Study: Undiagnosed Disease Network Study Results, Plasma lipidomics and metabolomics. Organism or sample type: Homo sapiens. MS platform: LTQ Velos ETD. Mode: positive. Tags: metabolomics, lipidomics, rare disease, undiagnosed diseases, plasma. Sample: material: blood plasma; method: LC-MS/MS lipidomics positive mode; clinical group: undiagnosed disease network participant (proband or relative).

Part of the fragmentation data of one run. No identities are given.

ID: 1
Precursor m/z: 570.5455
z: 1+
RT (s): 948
m/z (Th) | RA
:--- | :---
121.081 | 5
123.081 | 5
135.088 | 9
137.091 | 6
149.114 | 7
151.161 | 3
153.094 | 4
207.194 | 4
225.211 | 47
254.284 | 20
271.335 | 7
272.300 | 100
328.398 | 15
496.567 | 15

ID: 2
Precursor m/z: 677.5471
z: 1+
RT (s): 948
m/z (Th) | RA
:--- | :---
184.073 | 100
185.077 | 28
186.078 | 12

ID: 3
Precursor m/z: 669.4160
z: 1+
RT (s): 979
m/z (Th) | RA
:--- | :---
465.674 | 4
543.637 | 4
544.947 | 8
545.654 | 6
584.241 | 13
601.275 | 4
610.669 | 9
611.510 | 100
625.091 | 8
633.964 | 4
650.919 | 5
651.605 | 16
656.878 | 6
660.746 | 10

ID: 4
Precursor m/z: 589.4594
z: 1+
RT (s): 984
m/z (Th) | RA
:--- | :---
335.388 | 5
469.416 | 7
470.251 | 6
507.219 | 7
529.297 | 5
531.378 | 100
535.003 | 4
571.334 | 16

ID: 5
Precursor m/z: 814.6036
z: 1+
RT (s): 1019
m/z (Th) | RA
:--- | :---
146.982 | 18
184.073 | 100
198.956 | 7
274.227 | 8
317.196 | 7
371.301 | 7
440.871 | 6
465.441 | 6
489.328 | 7
505.737 | 7
520.299 | 7
609.481 | 14
631.471 | 52
664.544 | 8

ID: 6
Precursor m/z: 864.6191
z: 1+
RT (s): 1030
m/z (Th) | RA
:--- | :---
554.900 | 6
603.567 | 8
604.633 | 30
623.674 | 4
643.627 | 26
667.666 | 12
668.668 | 6
723.011 | 8
724.988 | 5
779.666 | 40
782.532 | 4
804.596 | 6
806.719 | 100
847.674 | 4

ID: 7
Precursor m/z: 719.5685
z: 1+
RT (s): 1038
m/z (Th) | RA
:--- | :---
184.030 | 100
595.454 | 12
701.561 | 17

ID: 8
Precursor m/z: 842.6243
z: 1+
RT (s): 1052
m/z (Th) | RA
:--- | :---
461.327 | 3
464.329 | 3
502.396 | 5
600.158 | 8
630.622 | 4
659.512 | 8
771.441 | 8
782.568 | 9
783.500 | 10
784.541 | 11
804.680 | 100
805.622 | 23
806.575 | 5

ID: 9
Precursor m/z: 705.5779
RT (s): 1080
m/z (Th) | RA
:--- | :---
184.037 | 100
184.996 | 22
186.017 | 4
686.525 | 11
687.540 | 5

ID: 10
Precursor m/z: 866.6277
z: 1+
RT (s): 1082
m/z (Th) | RA
:--- | :---
807.674 | 11
808.611 | 100
828.691 | 4
848.756 | 12

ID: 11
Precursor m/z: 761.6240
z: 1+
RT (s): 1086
m/z (Th) | RA
:--- | :---
184.045 | 94
306.746 | 15
325.256 | 21
478.391 | 18
523.112 | 70
578.615 | 19
593.261 | 13
620.832 | 15
622.096 | 14
633.815 | 21
703.577 | 65
723.156 | 14
743.671 | 100
748.919 | 16

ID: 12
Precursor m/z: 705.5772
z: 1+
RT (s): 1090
m/z (Th) | RA
:--- | :---
125.000 | 3
184.073 | 100
185.077 | 25
186.077 | 11

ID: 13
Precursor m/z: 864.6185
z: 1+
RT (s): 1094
m/z (Th) | RA
:--- | :---
415.292 | 5
520.536 | 7
521.545 | 9
522.559 | 23
540.569 | 18
725.686 | 11
732.821 | 7
733.650 | 41
782.555 | 6
804.717 | 8
805.639 | 16
806.633 | 100
846.680 | 76
847.658 | 8

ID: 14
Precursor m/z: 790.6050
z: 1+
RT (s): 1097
m/z (Th) | RA
:--- | :---
184.063 | 13
262.211 | 7
610.661 | 19
628.662 | 6
649.532 | 9
732.603 | 100

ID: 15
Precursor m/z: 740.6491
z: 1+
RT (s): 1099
m/z (Th) | RA
:--- | :---
184.089 | 100
185.061 | 25
186.058 | 8
710.875 | 14
721.698 | 5
722.716 | 12

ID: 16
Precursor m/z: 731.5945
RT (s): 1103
m/z (Th) | RA
:--- | :---
184.073 | 100
185.077 | 25
186.077 | 11

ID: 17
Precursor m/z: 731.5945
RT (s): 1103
m/z (Th) | RA
:--- | :---
184.061 | 100
185.074 | 30
186.088 | 12
713.653 | 14

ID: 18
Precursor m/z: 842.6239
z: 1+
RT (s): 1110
m/z (Th) | RA
:--- | :---
783.590 | 15
784.613 | 100
804.628 | 81
805.643 | 20

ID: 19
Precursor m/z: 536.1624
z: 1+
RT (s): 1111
m/z (Th) | RA
:--- | :---
147.066 | 15
149.045 | 56
167.055 | 8
221.084 | 14
223.063 | 11
225.043 | 5
239.095 | 5
281.051 | 100
299.061 | 76
326.965 | 15
341.018 | 15
344.976 | 24
359.028 | 12
415.036 | 35

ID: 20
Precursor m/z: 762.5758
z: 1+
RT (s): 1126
m/z (Th) | RA
:--- | :---
184.097 | 100
185.082 | 47
186.081 | 43
187.079 | 11

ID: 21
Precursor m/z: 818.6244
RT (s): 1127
m/z (Th) | RA
:--- | :---
184.027 | 100
677.667 | 5
759.667 | 16
760.650 | 68
780.615 | 47
781.729 | 12

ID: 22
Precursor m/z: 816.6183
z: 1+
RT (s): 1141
m/z (Th) | RA
:--- | :---
184.065 | 100
502.461 | 6
503.479 | 6
504.432 | 7
505.426 | 7
550.420 | 15
602.715 | 4
631.739 | 25
675.359 | 92
676.010 | 14
757.656 | 12
758.690 | 93
773.704 | 10
799.648 | 53

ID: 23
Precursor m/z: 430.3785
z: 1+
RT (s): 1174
m/z (Th) | RA
:--- | :---
136.069 | 7
163.175 | 5
164.101 | 73
165.099 | 100
166.081 | 8
177.119 | 4
191.146 | 3
205.133 | 78
219.108 | 5
387.326 | 25
401.377 | 7
411.398 | 5
412.408 | 4

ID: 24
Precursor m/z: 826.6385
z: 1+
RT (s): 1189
m/z (Th) | RA
:--- | :---
184.087 | 15
462.404 | 17
643.666 | 11
741.661 | 14
764.674 | 10
765.855 | 9
766.632 | 9
767.561 | 100
768.606 | 88
790.680 | 10
794.694 | 19
797.142 | 26
808.619 | 10
826.649 | 33

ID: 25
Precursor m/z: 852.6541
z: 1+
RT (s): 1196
m/z (Th) | RA
:--- | :---
302.010 | 7
478.226 | 29
502.387 | 6
536.078 | 17
669.622 | 6
734.621 | 17
735.576 | 100
756.625 | 15
767.661 | 24
770.557 | 20
784.552 | 9
792.477 | 13
793.584 | 43
794.568 | 41

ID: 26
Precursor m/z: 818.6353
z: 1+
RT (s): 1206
m/z (Th) | RA
:--- | :---
184.133 | 12
759.698 | 23
760.598 | 100

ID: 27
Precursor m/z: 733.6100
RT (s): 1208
m/z (Th) | RA
:--- | :---
184.073 | 100
185.077 | 26
186.077 | 11

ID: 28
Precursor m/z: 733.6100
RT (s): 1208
m/z (Th) | RA
:--- | :---
184.015 | 100
184.996 | 29
186.024 | 13
715.576 | 14

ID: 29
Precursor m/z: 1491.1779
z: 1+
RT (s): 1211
m/z (Th) | RA
:--- | :---
731.642 | 57
732.641 | 45
745.648 | 4
760.633 | 83
761.612 | 68
774.608 | 8
775.644 | 10
943.671 | 94
944.659 | 100

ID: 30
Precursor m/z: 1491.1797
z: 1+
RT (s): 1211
m/z (Th) | RA
:--- | :---
731.583 | 54
760.590 | 77
774.609 | 9
943.627 | 100

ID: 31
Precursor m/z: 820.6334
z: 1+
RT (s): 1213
m/z (Th) | RA
:--- | :---
184.015 | 100
761.478 | 16
762.683 | 15
782.644 | 13

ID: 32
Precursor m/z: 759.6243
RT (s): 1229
m/z (Th) | RA
:--- | :---
184.101 | 100
185.084 | 30
186.123 | 10
741.750 | 19

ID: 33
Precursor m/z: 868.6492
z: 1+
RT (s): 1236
m/z (Th) | RA
:--- | :---
502.476 | 5
808.687 | 18
809.659 | 20
810.716 | 100

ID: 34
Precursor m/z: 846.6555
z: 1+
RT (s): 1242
m/z (Th) | RA
:--- | :---
184.026 | 34
787.746 | 17
788.655 | 92
808.616 | 100
809.636 | 34

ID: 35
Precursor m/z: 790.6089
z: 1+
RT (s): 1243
m/z (Th) | RA
:--- | :---
125.000 | 4
184.073 | 100
185.077 | 38
186.078 | 35
187.081 | 6

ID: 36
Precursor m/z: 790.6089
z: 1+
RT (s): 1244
m/z (Th) | RA
:--- | :---
184.059 | 100
185.031 | 43
186.039 | 31
187.053 | 5

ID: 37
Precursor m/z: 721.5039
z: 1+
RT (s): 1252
m/z (Th) | RA
:--- | :---
133.085 | 9
184.073 | 100
185.077 | 10
240.302 | 6
275.011 | 7
280.299 | 11
409.439 | 5
495.259 | 8
496.153 | 8
551.323 | 18
607.391 | 8
653.261 | 7

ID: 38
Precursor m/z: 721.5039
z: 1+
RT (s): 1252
m/z (Th) | RA
:--- | :---
184.044 | 100
255.248 | 5
451.361 | 5
457.190 | 3
465.311 | 6
478.411 | 4
482.386 | 6
537.749 | 3
575.785 | 4
580.715 | 8
596.641 | 30
597.591 | 56
663.540 | 35
703.716 | 9

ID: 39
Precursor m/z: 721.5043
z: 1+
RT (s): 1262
m/z (Th) | RA
:--- | :---
184.069 | 100
185.050 | 32
186.104 | 15
479.366 | 4
480.475 | 5
597.735 | 5

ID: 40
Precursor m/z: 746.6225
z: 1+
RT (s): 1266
m/z (Th) | RA
:--- | :---
184.078 | 100
185.046 | 13
603.636 | 4
604.676 | 14
605.603 | 36
727.689 | 5
728.681 | 7

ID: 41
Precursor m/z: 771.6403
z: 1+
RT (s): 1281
m/z (Th) | RA
:--- | :---
184.054 | 100
184.967 | 4
711.553 | 16
712.561 | 5
753.635 | 11

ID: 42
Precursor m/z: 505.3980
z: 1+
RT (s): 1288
m/z (Th) | RA
:--- | :---
445.357 | 4
447.349 | 6
487.356 | 16
488.435 | 6
497.049 | 100

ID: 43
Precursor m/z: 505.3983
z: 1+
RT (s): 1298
m/z (Th) | RA
:--- | :---
447.365 | 8
487.499 | 13
488.191 | 7
496.870 | 100
497.477 | 22

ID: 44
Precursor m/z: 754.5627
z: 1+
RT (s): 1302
m/z (Th) | RA
:--- | :---
361.268 | 18
362.229 | 27
363.249 | 15
392.312 | 68
393.269 | 100
394.257 | 52
735.629 | 12
736.568 | 37

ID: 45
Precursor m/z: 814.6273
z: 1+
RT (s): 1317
m/z (Th) | RA
:--- | :---
184.055 | 100
185.010 | 24
186.029 | 10
754.556 | 4
795.696 | 19
796.673 | 5

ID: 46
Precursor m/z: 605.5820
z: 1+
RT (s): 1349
m/z (Th) | RA
:--- | :---
95.085 | 5
109.101 | 4
225.220 | 6
243.232 | 4
272.295 | 7
299.258 | 94
346.333 | 100
570.546 | 50

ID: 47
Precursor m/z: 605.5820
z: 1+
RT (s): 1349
m/z (Th) | RA
:--- | :---
299.274 | 78
300.311 | 4
345.353 | 3
346.355 | 69
569.709 | 6
570.596 | 92
588.573 | 100

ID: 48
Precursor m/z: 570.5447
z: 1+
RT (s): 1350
m/z (Th) | RA
:--- | :---
121.098 | 5
123.145 | 5
135.068 | 11
137.081 | 6
149.117 | 7
151.100 | 4
207.229 | 5
225.173 | 53
254.255 | 26
271.285 | 10
272.277 | 100
299.231 | 40
328.326 | 16
496.526 | 7

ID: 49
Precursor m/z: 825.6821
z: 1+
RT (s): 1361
m/z (Th) | RA
:--- | :---
184.007 | 100
764.734 | 6
765.620 | 30
766.570 | 26
795.898 | 5
807.658 | 22

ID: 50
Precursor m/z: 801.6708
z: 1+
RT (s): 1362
m/z (Th) | RA
:--- | :---
184.019 | 100
185.018 | 16
782.698 | 15
783.689 | 6

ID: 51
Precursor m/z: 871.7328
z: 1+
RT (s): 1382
m/z (Th) | RA
:--- | :---
529.505 | 3
630.724 | 3
633.528 | 7
688.613 | 100
689.689 | 16
801.118 | 3
812.666 | 37
813.634 | 26
835.732 | 6
853.803 | 19
854.674 | 3

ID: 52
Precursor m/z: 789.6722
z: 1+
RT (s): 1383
m/z (Th) | RA
:--- | :---
184.050 | 100
185.002 | 20
186.041 | 3
770.694 | 15
771.704 | 8

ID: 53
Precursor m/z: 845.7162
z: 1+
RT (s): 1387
m/z (Th) | RA
:--- | :---
184.053 | 82
461.555 | 11
521.732 | 13
603.480 | 8
607.481 | 20
630.817 | 13
683.611 | 10
754.307 | 8
786.637 | 20
816.198 | 31
816.883 | 18
827.716 | 100
836.396 | 31
837.354 | 23

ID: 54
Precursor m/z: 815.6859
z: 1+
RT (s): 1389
m/z (Th) | RA
:--- | :---
184.072 | 100
185.055 | 25
186.067 | 11
797.741 | 26

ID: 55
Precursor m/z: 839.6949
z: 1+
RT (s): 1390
m/z (Th) | RA
:--- | :---
184.029 | 100
778.688 | 3
779.645 | 24
780.624 | 11
821.720 | 24

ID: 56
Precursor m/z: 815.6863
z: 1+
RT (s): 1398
m/z (Th) | RA
:--- | :---
184.068 | 100
185.069 | 25
186.073 | 10
797.761 | 26

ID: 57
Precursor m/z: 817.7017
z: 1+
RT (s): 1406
m/z (Th) | RA
:--- | :---
125.000 | 4
184.073 | 100
185.077 | 24
186.077 | 10

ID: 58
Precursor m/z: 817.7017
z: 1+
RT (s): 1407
m/z (Th) | RA
:--- | :---
184.019 | 100
185.002 | 26
186.009 | 9
799.712 | 11

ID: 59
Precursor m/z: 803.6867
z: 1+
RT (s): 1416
m/z (Th) | RA
:--- | :---
184.046 | 100
185.000 | 18
186.054 | 3
784.710 | 16
785.734 | 7

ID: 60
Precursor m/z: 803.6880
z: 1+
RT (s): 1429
m/z (Th) | RA
:--- | :---
184.002 | 100
185.068 | 14
784.675 | 8
785.769 | 9

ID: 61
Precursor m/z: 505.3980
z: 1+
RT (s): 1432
m/z (Th) | RA
:--- | :---
447.323 | 7
487.484 | 21
488.434 | 8
497.041 | 100

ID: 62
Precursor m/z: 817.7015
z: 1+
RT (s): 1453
m/z (Th) | RA
:--- | :---
184.047 | 100
185.042 | 27
186.127 | 9
799.781 | 22
817.712 | 10

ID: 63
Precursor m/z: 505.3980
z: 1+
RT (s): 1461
m/z (Th) | RA
:--- | :---
434.426 | 3
446.972 | 5
487.444 | 10
488.377 | 5
496.821 | 100
497.425 | 38

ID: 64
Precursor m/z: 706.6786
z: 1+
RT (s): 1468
m/z (Th) | RA
:--- | :---
184.073 | 4
327.077 | 19
328.081 | 10
453.218 | 51
454.221 | 47
579.359 | 47
580.362 | 100

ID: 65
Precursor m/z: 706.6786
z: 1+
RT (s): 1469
m/z (Th) | RA
:--- | :---
453.219 | 10
454.214 | 8
579.387 | 52
580.385 | 100
581.450 | 9
630.758 | 6
648.649 | 8
688.625 | 4

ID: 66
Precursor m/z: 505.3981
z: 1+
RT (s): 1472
m/z (Th) | RA
:--- | :---
447.422 | 5
487.537 | 14
488.572 | 5
496.906 | 100
497.528 | 28

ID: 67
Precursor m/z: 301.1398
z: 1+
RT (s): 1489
m/z (Th) | RA
:--- | :---
149.185 | 4
151.105 | 4
171.091 | 14
195.094 | 7
241.259 | 23
242.301 | 7
243.121 | 16
245.175 | 54
259.153 | 4
265.273 | 7
273.229 | 4
283.206 | 49
284.147 | 22
301.135 | 100

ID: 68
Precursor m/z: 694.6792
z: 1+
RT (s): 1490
m/z (Th) | RA
:--- | :---
339.369 | 6
469.538 | 8
570.745 | 8
612.273 | 8
613.236 | 8
618.802 | 16
634.008 | 10
635.623 | 13
636.727 | 62
658.787 | 6
659.784 | 11
676.689 | 100
677.629 | 40
685.999 | 6

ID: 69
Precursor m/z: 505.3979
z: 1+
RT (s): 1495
m/z (Th) | RA
:--- | :---
371.150 | 4
447.261 | 7
487.478 | 15
488.375 | 5
496.838 | 100
497.511 | 29

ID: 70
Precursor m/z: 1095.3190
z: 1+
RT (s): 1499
m/z (Th) | RA
:--- | :---
428.257 | 72
630.802 | 39
632.713 | 94
786.722 | 61
787.858 | 64
788.662 | 100
789.736 | 86
814.659 | 59
1011.424 | 52
1014.169 | 40
1020.169 | 64
1077.992 | 45
1078.788 | 66
1079.881 | 59

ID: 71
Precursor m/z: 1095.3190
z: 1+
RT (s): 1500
m/z (Th) | RA
:--- | :---
94.906 | 30
120.966 | 93
278.269 | 29
413.826 | 28
428.255 | 100
463.222 | 55
476.565 | 28
521.092 | 32
548.077 | 31
652.597 | 36
666.259 | 31
672.450 | 37
689.586 | 51
787.564 | 53

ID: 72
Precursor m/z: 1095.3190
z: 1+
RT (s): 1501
m/z (Th) | RA
:--- | :---
402.424 | 9
428.327 | 22
751.599 | 12
785.674 | 21
787.616 | 100
788.766 | 37
813.769 | 17
979.761 | 11
1010.674 | 19
1013.549 | 14
1035.848 | 18
1037.008 | 9
1038.153 | 11
1077.679 | 18

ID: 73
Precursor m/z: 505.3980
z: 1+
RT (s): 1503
m/z (Th) | RA
:--- | :---
423.324 | 4
445.321 | 4
447.239 | 7
487.425 | 11
488.577 | 7
496.178 | 7
497.067 | 100

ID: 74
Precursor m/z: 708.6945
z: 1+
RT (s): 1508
m/z (Th) | RA
:--- | :---
581.399 | 4
632.844 | 83
650.696 | 100
651.834 | 5
690.835 | 4

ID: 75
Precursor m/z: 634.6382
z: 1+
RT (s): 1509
m/z (Th) | RA
:--- | :---
252.269 | 11
253.272 | 12
254.275 | 3
264.268 | 77
265.272 | 100
266.274 | 29
282.279 | 19
283.282 | 24
284.285 | 7
368.388 | 4
369.392 | 4
616.634 | 9
634.642 | 5

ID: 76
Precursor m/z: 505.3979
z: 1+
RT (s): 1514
m/z (Th) | RA
:--- | :---
251.860 | 3
392.835 | 5
445.074 | 5
447.216 | 14
463.247 | 3
487.482 | 12
488.489 | 4
496.846 | 100
497.474 | 28

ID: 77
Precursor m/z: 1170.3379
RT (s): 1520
m/z (Th) | RA
:--- | :---
299.159 | 14
661.493 | 12
783.611 | 18
821.798 | 12
832.826 | 29
835.832 | 75
836.696 | 17
1055.026 | 11
1084.032 | 28
1085.476 | 22
1111.001 | 24
1125.163 | 28
1128.460 | 15
1152.744 | 100

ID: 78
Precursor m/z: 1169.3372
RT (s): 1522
m/z (Th) | RA
:--- | :---
473.068 | 18
666.438 | 18
835.906 | 30
836.995 | 22
889.682 | 19
965.644 | 18
1024.635 | 34
1058.070 | 19
1101.450 | 22
1109.209 | 100
1111.287 | 29
1114.057 | 20
1151.134 | 79
1152.148 | 96

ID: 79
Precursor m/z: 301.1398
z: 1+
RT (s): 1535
m/z (Th) | RA
:--- | :---
107.107 | 3
148.154 | 6
156.828 | 3
171.197 | 3
200.247 | 5
241.211 | 9
242.124 | 5
243.186 | 12
245.223 | 29
255.170 | 3
259.237 | 6
273.267 | 4
283.298 | 23
301.144 | 100

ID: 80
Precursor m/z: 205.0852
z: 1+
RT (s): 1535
m/z (Th) | RA
:--- | :---
130.075 | 39
139.012 | 41
145.983 | 48
156.095 | 54
159.998 | 100
162.126 | 79
171.853 | 39

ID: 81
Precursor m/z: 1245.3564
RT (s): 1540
m/z (Th) | RA
:--- | :---
837.735 | 14
879.663 | 16
896.022 | 19
896.975 | 36
897.932 | 21
1064.200 | 16
1101.453 | 33
1163.299 | 33
1177.545 | 27
1186.033 | 21
1201.354 | 16
1227.129 | 100
1227.995 | 19
1228.948 | 15

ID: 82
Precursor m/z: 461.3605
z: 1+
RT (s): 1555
m/z (Th) | RA
:--- | :---
85.061 | 42
99.086 | 48
113.137 | 8
141.072 | 83
148.980 | 11
155.075 | 61
289.069 | 100
302.355 | 9
303.196 | 77
307.220 | 48
321.197 | 34
403.303 | 4
443.340 | 7
452.822 | 16

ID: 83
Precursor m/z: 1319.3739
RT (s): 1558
m/z (Th) | RA
:--- | :---
746.388 | 29
817.083 | 42
920.849 | 96
998.988 | 36
1025.806 | 67
1091.562 | 29
1130.839 | 44
1194.867 | 45
1233.980 | 100
1259.514 | 33
1261.485 | 51
1301.225 | 73
1302.415 | 58
1310.658 | 67

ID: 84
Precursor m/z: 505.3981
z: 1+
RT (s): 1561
m/z (Th) | RA
:--- | :---
362.729 | 3
447.288 | 13
463.067 | 4
487.512 | 9
488.654 | 4
497.046 | 100

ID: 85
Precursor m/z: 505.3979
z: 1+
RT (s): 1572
m/z (Th) | RA
:--- | :---
221.219 | 4
265.299 | 3
384.390 | 4
447.098 | 5
449.678 | 4
469.283 | 3
487.530 | 11
488.657 | 3
496.870 | 100
497.551 | 32

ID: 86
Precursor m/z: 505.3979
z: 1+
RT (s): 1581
m/z (Th) | RA
:--- | :---
266.184 | 3
267.029 | 4
309.125 | 4
420.926 | 3
437.171 | 3
447.225 | 9
448.346 | 5
487.582 | 8
488.362 | 10
496.820 | 100
497.429 | 40

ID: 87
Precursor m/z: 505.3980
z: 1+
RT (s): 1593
m/z (Th) | RA
:--- | :---
447.204 | 6
487.477 | 12
496.873 | 100
497.475 | 37

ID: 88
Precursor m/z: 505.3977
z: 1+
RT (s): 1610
m/z (Th) | RA
:--- | :---
266.298 | 3
371.000 | 3
384.763 | 3
446.787 | 3
469.539 | 3
487.538 | 11
488.665 | 5
496.874 | 100
497.510 | 28

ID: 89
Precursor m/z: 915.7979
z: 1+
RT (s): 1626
m/z (Th) | RA
:--- | :---
469.315 | 48
586.671 | 14
587.720 | 12
597.612 | 14
599.554 | 14
611.615 | 100
633.533 | 54
635.590 | 57
645.657 | 29
647.569 | 28
659.617 | 31
855.772 | 51
897.492 | 30
898.432 | 27

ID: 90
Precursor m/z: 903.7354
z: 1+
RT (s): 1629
m/z (Th) | RA
:--- | :---
597.515 | 16
599.538 | 6
601.567 | 9
603.551 | 3
621.555 | 75
622.830 | 5
623.540 | 100
624.471 | 4
625.519 | 17
647.538 | 21
885.805 | 5

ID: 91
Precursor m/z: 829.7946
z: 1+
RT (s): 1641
m/z (Th) | RA
:--- | :---
523.681 | 33
524.591 | 10
570.763 | 100
571.462 | 31
812.875 | 4
